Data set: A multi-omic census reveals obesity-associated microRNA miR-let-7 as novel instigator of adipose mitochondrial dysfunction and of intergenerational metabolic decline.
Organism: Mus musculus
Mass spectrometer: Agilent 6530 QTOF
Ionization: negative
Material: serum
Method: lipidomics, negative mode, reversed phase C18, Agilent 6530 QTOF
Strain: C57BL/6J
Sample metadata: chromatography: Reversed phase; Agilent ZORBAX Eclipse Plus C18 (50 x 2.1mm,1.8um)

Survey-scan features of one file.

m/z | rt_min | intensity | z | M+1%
961.041 | 11.87 | 2.4e3 | - | -
469.201 | 11.87 | 2.0e3 | - | -
423.128 | 11.87 | 1.3e3 | - | -
401.136 | 11.87 | 1.1e3 | - | -
219.007 | 11.88 | 1.5e3 | - | -
203.101 | 11.88 | 1.4e3 | - | -
261.136 | 11.88 | 1.2e3 | - | -
908.999 | 11.88 | 1.1e3 | - | -
159.076 | 11.89 | 2.6e3 | - | -
174.001 | 11.89 | 1.8e3 | - | -
636.010 | 11.89 | 1.4e3 | - | -
382.128 | 11.89 | 1.2e3 | - | -
297.082 | 11.89 | 1.7e3 | - | -
155.029 | 11.89 | 1.7e3 | - | -
1079.988 | 11.89 | 1.4e3 | - | -
202.031 | 11.90 | 1.3e3 | - | -
101.002 | 11.91 | 2.4e3 | - | -
358.994 | 11.91 | 1.9e3 | - | -
225.025 | 11.91 | 1.8e3 | - | -
375.178 | 11.91 | 1.5e3 | - | -
611.013 | 11.91 | 1.5e3 | - | -
769.004 | 11.91 | 1.3e3 | - | -
340.122 | 11.91 | 1.1e3 | - | -
687.004 | 11.92 | 1.9e3 | - | -
282.250 | 11.92 | 1.6e3 | - | -
274.963 | 11.92 | 1.4e3 | - | -
650.996 | 11.92 | 1.1e3 | - | -
217.122 | 11.93 | 2.1e3 | - | -
1030.993 | 11.93 | 1.2e3 | - | -
307.028 | 11.94 | 2.5e3 | - | -
150.998 | 11.94 | 1.4e3 | - | -
139.006 | 11.94 | 1.2e3 | - | -
1060.994 | 11.94 | 1.1e3 | - | -
389.029 | 11.94 | 2.3e3 | - | -
1119.005 | 11.94 | 1.1e3 | - | -
650.987 | 11.94 | 1.1e3 | - | -
100.998 | 11.95 | 2.2e3 | - | -
465.015 | 11.95 | 1.5e3 | - | -
423.133 | 11.95 | 1.2e3 | - | -
383.015 | 11.95 | 1.2e3 | - | -
538.028 | 11.95 | 1.1e3 | - | -
449.010 | 11.96 | 1.8e3 | - | -
551.218 | 11.96 | 1.5e3 | - | -
307.997 | 11.96 | 1.5e3 | - | -
895.011 | 11.96 | 1.3e3 | - | -
704.006 | 11.96 | 1.1e3 | - | -
520.968 | 11.97 | 2.1e3 | - | -
271.085 | 11.97 | 1.3e3 | - | -
415.304 | 11.97 | 1.3e3 | - | -
717.025 | 11.97 | 1.3e3 | - | -
195.083 | 11.97 | 1.2e3 | - | -
138.020 | 11.98 | 1.1e3 | - | -
1094.979 | 11.98 | 1.1e3 | - | -
375.178 | 11.98 | 1.6e3 | - | -
146.971 | 11.99 | 1.4e3 | - | -
469.279 | 11.99 | 1.4e3 | - | -
627.216 | 12.00 | 1.1e3 | - | -
311.167 | 12.01 | 1.6e3 | - | -
726.978 | 12.01 | 1.1e3 | - | -
531.004 | 12.02 | 1.8e3 | - | -
1018.991 | 12.03 | 1.2e3 | - | -
874.028 | 12.03 | 1.2e3 | - | -
155.005 | 12.03 | 3.1e3 | - | -
240.097 | 12.03 | 2.5e3 | - | -
217.122 | 12.04 | 2.1e3 | - | -
307.996 | 12.04 | 1.5e3 | - | -
181.065 | 12.04 | 1.2e3 | - | -
212.092 | 12.04 | 1.1e3 | - | -
745.020 | 12.05 | 1.4e3 | - | -
340.122 | 12.05 | 1.2e3 | - | -
422.989 | 12.05 | 1.1e3 | - | -
225.022 | 12.06 | 2.2e3 | - | -
1043.042 | 12.06 | 1.5e3 | - | -
335.033 | 12.07 | 2.7e3 | - | -
142.116 | 12.07 | 1.4e3 | - | -
282.975 | 12.08 | 2.1e3 | - | -
356.965 | 12.08 | 1.8e3 | - | -
219.009 | 12.08 | 1.4e3 | - | -
169.059 | 12.08 | 1.1e3 | - | -
560.992 | 12.09 | 1.7e3 | - | -
487.303 | 12.10 | 1.6e3 | - | -
358.996 | 12.11 | 2.0e3 | - | -
423.130 | 12.11 | 1.3e3 | - | -
613.010 | 12.12 | 1.8e3 | - | -
895.010 | 12.12 | 1.2e3 | - | -
547.019 | 12.12 | 1.2e3 | - | -
308.001 | 12.13 | 1.6e3 | - | -
219.005 | 12.13 | 1.3e3 | - | -
195.086 | 12.13 | 1.3e3 | - | -
1648.989 | 12.14 | 1.3e3 | - | -
1340.986 | 12.14 | 1.2e3 | - | -
768.997 | 12.14 | 1.2e3 | - | -
1062.007 | 12.14 | 1.2e3 | - | -
983.003 | 12.15 | 2.7e3 | - | -
520.906 | 12.15 | 1.9e3 | - | -
792.858 | 12.15 | 1.7e3 | - | -
146.968 | 12.15 | 1.2e3 | - | -
627.211 | 12.15 | 1.2e3 | - | -
384.933 | 12.15 | 1.1e3 | - | -
155.028 | 12.16 | 1.9e3 | - | -
238.997 | 12.17 | 1.4e3 | - | -
423.127 | 12.17 | 1.2e3 | - | -
150.997 | 12.17 | 1.2e3 | - | -
169.063 | 12.17 | 1.1e3 | - | -
179.060 | 12.18 | 1.4e3 | - | -
440.997 | 12.18 | 2.3e3 | - | -
611.013 | 12.18 | 1.5e3 | - | -
102.933 | 12.18 | 1.2e3 | - | -
401.130 | 12.18 | 1.2e3 | - | -
793.009 | 12.18 | 1.1e3 | - | -
711.010 | 12.18 | 1.1e3 | - | -
253.031 | 12.19 | 2.1e3 | - | -
777.011 | 12.19 | 1.4e3 | - | -
383.012 | 12.19 | 1.3e3 | - | -
382.134 | 12.19 | 1.2e3 | - | -
1176.975 | 12.19 | 1.2e3 | - | -
1119.022 | 12.19 | 1.1e3 | - | -
739.007 | 12.19 | 1.1e3 | - | -
520.968 | 12.20 | 2.1e3 | - | -
240.096 | 12.20 | 1.9e3 | - | -
1031.004 | 12.20 | 1.2e3 | - | -
212.097 | 12.20 | 1.1e3 | - | -
704.007 | 12.20 | 1.1e3 | - | -
364.977 | 12.21 | 2.4e3 | - | -
469.200 | 12.21 | 2.3e3 | - | -
221.002 | 12.21 | 1.2e3 | - | -
909.003 | 12.21 | 1.1e3 | - | -
806.997 | 12.22 | 1.7e3 | - | -
613.008 | 12.23 | 2.2e3 | - | -
256.235 | 12.23 | 1.9e3 | - | -
551.217 | 12.23 | 1.8e3 | - | -
529.007 | 12.23 | 1.7e3 | - | -
693.007 | 12.23 | 1.6e3 | - | -
1046.990 | 12.23 | 1.1e3 | - | -
253.035 | 12.24 | 1.9e3 | - | -
203.029 | 12.24 | 1.7e3 | - | -
421.154 | 12.24 | 1.1e3 | - | -
365.027 | 12.26 | 2.7e3 | - | -
611.000 | 12.26 | 1.9e3 | - | -
225.018 | 12.26 | 1.7e3 | - | -
523.001 | 12.27 | 1.8e3 | - | -
511.016 | 12.27 | 1.7e3 | - | -
375.178 | 12.27 | 1.6e3 | - | -
195.083 | 12.27 | 1.4e3 | - | -
181.068 | 12.27 | 1.2e3 | - | -
896.992 | 12.27 | 1.1e3 | - | -
341.108 | 12.27 | 2.0e3 | - | -
554.010 | 12.27 | 1.7e3 | - | -
303.000 | 12.27 | 1.3e3 | - | -
374.993 | 12.28 | 1.9e3 | - | -
531.009 | 12.28 | 1.7e3 | - | -
611.008 | 12.29 | 1.6e3 | - | -
146.971 | 12.29 | 1.3e3 | - | -
142.114 | 12.29 | 1.2e3 | - | -
551.217 | 12.30 | 1.6e3 | - | -
179.059 | 12.30 | 1.5e3 | - | -
151.000 | 12.30 | 1.1e3 | - | -
285.027 | 12.30 | 1.1e3 | - | -
225.023 | 12.31 | 1.9e3 | - | -
225.995 | 12.32 | 1.8e3 | - | -
483.133 | 12.32 | 1.2e3 | - | -
171.097 | 12.32 | 1.1e3 | - | -
520.969 | 12.32 | 2.3e3 | - | -
202.032 | 12.32 | 1.3e3 | - | -
221.001 | 12.32 | 1.2e3 | - | -
523.003 | 12.33 | 1.5e3 | - | -
271.086 | 12.33 | 1.4e3 | - | -
711.016 | 12.33 | 1.3e3 | - | -
827.001 | 12.33 | 1.2e3 | - | -
389.289 | 12.35 | 1.6e3 | - | -
240.979 | 12.36 | 2.0e3 | - | -
356.965 | 12.36 | 1.6e3 | - | -
949.008 | 12.36 | 1.6e3 | - | -
337.231 | 12.36 | 1.4e3 | - | -
808.980 | 12.36 | 1.1e3 | - | -
288.012 | 12.37 | 3.2e3 | - | -
169.060 | 12.37 | 1.1e3 | - | -
217.122 | 12.37 | 1.9e3 | - | -
274.962 | 12.37 | 1.3e3 | - | -
594.978 | 12.37 | 1.2e3 | - | -
138.020 | 12.37 | 1.1e3 | - | -
686.996 | 12.38 | 1.5e3 | - | -
745.023 | 12.40 | 1.5e3 | - | -
480.979 | 12.41 | 1.2e3 | - | -
358.997 | 12.42 | 2.2e3 | - | -
895.012 | 12.42 | 1.5e3 | - | -
422.993 | 12.42 | 1.3e3 | - | -
403.118 | 12.42 | 1.2e3 | - | -
209.006 | 12.42 | 1.6e3 | - | -
238.998 | 12.42 | 1.5e3 | - | -
464.136 | 12.42 | 1.4e3 | - | -
1023.006 | 12.42 | 1.1e3 | - | -
1101.005 | 12.42 | 1.1e3 | - | -
253.031 | 12.43 | 2.0e3 | - | -
769.004 | 12.43 | 1.5e3 | - | -
241.094 | 12.43 | 1.3e3 | - | -
382.131 | 12.43 | 1.2e3 | - | -
693.007 | 12.44 | 1.6e3 | - | -
486.992 | 12.44 | 1.2e3 | - | -
170.007 | 12.44 | 1.2e3 | - | -
